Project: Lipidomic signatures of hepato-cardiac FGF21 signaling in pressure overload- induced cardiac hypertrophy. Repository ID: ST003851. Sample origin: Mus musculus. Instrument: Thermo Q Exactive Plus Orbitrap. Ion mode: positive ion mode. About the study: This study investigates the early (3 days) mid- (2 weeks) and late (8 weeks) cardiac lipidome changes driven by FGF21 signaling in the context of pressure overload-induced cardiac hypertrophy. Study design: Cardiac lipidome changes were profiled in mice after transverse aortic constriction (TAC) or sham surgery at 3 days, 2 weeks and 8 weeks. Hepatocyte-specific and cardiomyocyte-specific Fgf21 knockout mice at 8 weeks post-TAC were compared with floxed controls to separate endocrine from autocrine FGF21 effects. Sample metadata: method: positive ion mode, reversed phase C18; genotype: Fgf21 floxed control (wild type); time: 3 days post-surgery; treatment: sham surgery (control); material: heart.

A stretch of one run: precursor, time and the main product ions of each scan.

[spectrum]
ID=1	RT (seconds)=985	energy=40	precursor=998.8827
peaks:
88.113  999

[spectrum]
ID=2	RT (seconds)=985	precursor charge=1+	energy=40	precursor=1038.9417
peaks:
85.102  188
102.128  999

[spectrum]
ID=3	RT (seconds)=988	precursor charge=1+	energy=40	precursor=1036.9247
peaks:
74.097  126
85.102  226
88.113  38
102.128  999

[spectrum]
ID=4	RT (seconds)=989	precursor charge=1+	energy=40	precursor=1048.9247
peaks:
88.113  999

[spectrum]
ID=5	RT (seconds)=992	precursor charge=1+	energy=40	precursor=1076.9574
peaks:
88.113  999
102.128  63

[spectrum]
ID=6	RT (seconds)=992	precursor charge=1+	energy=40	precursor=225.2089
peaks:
60.082  78
88.113  243
102.128  999

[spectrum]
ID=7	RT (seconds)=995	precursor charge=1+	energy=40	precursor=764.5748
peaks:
60.082  85
102.128  999

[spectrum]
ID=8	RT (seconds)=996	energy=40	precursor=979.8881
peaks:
88.113  999
95.086  560
101.974  305
551.884  427
633.582  392

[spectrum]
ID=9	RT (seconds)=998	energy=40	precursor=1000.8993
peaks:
88.113  999

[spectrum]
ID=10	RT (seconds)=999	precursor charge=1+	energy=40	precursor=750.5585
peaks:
88.113  999

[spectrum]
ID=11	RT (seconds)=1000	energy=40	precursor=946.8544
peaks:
67.055  524
88.113  999
95.086  531
102.129  399
138.875  309
251.995  365
287.826  351
516.219  373
573.174  427
738.100  391

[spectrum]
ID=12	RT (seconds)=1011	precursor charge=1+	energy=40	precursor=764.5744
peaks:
60.082  99
102.128  999

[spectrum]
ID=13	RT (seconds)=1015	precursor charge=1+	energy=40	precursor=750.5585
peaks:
88.113  999

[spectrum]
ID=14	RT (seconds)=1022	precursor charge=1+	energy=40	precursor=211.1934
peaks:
88.113  999

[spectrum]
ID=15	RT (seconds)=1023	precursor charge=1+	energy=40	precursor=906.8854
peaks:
88.112  999
102.128  835
120.134  391
128.965  491
149.942  414
186.006  393
280.303  508
338.274  487
743.868  487

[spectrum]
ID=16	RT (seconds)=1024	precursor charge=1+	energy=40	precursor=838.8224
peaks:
71.086  285
88.113  999
102.128  425
184.074  315
236.229  282
284.340  303
565.521  335
822.062  290

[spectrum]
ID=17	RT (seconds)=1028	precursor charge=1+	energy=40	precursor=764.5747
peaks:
60.082  86
102.128  999

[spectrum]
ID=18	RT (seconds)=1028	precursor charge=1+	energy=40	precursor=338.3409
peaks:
55.055  267
57.071  241
67.055  216
69.071  416
71.086  154
81.070  223
83.086  369
97.102  325
114.092  172
146.051  129
171.138  141
315.852  130
321.314  336
338.340  999

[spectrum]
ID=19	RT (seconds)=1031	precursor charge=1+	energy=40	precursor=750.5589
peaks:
88.113  999

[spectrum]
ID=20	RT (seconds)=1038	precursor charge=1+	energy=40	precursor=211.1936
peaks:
88.113  999

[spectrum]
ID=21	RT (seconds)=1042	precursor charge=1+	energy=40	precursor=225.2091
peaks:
60.082  75
88.113  216
102.128  999

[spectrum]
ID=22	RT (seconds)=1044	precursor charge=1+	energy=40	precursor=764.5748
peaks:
60.082  94
102.128  999

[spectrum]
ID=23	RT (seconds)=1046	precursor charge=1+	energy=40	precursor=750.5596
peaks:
88.113  999

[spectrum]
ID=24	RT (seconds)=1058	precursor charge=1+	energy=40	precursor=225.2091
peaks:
60.081  68
88.113  216
102.128  999

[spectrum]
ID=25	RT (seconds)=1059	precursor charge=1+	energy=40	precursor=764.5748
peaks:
60.082  73
102.128  999

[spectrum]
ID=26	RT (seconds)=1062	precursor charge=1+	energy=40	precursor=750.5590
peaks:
88.113  999

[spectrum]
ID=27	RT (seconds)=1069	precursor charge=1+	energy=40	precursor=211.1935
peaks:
88.113  999

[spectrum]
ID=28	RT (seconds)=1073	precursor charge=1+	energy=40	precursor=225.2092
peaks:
60.082  76
88.113  206
102.128  999

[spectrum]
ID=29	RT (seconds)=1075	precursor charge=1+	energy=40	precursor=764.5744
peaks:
60.082  78
102.128  999

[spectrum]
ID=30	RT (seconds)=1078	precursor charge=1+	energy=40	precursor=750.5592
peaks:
88.113  999

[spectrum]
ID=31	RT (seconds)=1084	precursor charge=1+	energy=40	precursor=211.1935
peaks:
88.113  999

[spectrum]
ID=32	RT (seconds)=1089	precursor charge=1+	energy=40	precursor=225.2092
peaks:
60.082  76
88.113  231
102.128  999

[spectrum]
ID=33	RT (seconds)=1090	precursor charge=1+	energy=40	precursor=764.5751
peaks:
60.082  80
102.128  999

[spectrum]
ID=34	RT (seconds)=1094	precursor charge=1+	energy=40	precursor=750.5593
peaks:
88.113  999

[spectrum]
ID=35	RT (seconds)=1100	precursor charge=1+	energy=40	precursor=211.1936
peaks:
88.113  999

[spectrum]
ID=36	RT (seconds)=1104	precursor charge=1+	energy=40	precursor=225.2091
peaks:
60.082  75
88.113  204
102.128  999

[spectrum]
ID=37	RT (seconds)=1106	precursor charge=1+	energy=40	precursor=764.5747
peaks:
60.082  89
102.128  999

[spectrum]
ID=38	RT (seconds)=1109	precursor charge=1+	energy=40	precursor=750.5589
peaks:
88.113  999

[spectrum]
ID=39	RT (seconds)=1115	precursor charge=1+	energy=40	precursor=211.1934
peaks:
88.113  999

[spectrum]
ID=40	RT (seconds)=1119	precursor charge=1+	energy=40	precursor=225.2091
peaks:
60.082  91
88.113  219
102.128  999

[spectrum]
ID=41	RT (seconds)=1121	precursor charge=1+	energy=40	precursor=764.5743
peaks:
60.082  86
102.128  999

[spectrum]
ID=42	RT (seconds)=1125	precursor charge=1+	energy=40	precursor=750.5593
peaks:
88.113  999

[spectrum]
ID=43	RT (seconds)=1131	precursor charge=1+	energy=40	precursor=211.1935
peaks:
88.113  999

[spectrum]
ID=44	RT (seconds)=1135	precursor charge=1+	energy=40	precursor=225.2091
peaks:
60.082  73
88.113  230
102.128  999

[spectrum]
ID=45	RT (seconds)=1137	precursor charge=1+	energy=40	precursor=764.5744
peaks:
60.082  86
102.128  999

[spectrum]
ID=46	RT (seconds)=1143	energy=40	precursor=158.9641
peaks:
72.045  138
72.082  137
90.977  999
99.100  85

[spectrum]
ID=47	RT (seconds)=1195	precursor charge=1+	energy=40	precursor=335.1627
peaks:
69.019  999
76.922  501
89.060  674
195.122  474
202.204  464
214.990  431
221.951  474

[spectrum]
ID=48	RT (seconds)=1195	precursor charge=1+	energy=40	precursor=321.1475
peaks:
73.954  356
88.113  995
99.866  378
105.922  344
116.035  344
171.138  999
303.140  528
321.149  448
